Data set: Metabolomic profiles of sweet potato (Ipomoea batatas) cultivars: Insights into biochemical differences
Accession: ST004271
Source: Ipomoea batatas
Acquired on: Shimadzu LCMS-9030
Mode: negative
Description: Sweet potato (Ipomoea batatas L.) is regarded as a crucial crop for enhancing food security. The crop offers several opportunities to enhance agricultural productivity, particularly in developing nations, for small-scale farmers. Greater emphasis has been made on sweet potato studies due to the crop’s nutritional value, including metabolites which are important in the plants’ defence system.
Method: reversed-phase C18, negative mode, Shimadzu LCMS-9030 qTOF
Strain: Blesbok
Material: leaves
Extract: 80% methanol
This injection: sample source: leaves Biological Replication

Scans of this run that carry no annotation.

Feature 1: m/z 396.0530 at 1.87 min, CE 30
# strong (> 40 %)
137.025 173.045

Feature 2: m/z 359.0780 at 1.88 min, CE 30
# strong (> 40 %)
242.058

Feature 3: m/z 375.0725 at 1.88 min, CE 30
# strong (> 40 %)
201.017

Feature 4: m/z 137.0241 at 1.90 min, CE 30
# strong (> 40 %)
108.019

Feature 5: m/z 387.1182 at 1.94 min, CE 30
# strong (> 40 %)
150.935 203.357

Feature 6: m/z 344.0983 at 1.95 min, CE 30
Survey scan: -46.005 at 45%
# strong (> 40 %)
136.041

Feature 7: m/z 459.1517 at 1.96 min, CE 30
# strong (> 40 %)
161.024

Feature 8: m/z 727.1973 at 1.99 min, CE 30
# strong (> 40 %)
709.186 303.068

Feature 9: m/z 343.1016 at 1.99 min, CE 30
# strong (> 40 %)
139.040

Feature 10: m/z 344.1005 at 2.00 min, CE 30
# strong (> 40 %)
136.040

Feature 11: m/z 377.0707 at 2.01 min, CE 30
# strong (> 40 %)
179.034
# medium (10–40 %)
135.047

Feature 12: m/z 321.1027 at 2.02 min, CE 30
# strong (> 40 %)
139.144

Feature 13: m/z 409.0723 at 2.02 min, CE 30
# strong (> 40 %)
179.035

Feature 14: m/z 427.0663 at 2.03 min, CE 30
# strong (> 40 %)
135.046 179.034
# medium (10–40 %)
124.194

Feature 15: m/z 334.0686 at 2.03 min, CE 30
# strong (> 40 %)
136.041

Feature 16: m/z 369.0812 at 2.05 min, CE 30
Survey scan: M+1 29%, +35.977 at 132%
# strong (> 40 %)
207.050
# medium (10–40 %)
161.083

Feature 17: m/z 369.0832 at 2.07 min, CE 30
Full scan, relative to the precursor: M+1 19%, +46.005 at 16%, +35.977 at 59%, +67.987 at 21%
# strong (> 40 %)
207.051

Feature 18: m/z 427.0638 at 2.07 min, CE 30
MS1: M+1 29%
# strong (> 40 %)
135.045 179.034

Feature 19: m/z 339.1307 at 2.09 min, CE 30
# strong (> 40 %)
177.018
# medium (10–40 %)
133.028

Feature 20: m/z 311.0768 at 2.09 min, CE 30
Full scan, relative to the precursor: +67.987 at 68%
# strong (> 40 %)
173.046

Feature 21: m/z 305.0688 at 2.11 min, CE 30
# strong (> 40 %)
140.049 163.111

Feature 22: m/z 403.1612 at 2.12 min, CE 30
# strong (> 40 %)
163.476

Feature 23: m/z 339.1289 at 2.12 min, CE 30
# strong (> 40 %)
177.019
# medium (10–40 %)
133.028 105.034

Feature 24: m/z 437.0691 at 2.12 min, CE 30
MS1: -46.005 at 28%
# strong (> 40 %)
391.067

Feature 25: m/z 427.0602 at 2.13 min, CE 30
# strong (> 40 %)
135.044 179.036
# medium (10–40 %)
161.023

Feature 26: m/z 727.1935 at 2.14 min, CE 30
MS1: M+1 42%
# strong (> 40 %)
175.026 199.027
# medium (10–40 %)
181.019

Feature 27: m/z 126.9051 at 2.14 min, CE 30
# strong (> 40 %)
126.906

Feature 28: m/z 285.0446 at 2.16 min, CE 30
# strong (> 40 %)
119.049
# medium (10–40 %)
120.999 254.391

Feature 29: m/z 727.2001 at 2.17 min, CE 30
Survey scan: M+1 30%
# strong (> 40 %)
175.025

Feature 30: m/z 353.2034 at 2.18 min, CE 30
# strong (> 40 %)
135.045 173.045 191.056 179.034
# weak (≤ 10 %)
155.034 137.024 111.046 161.023
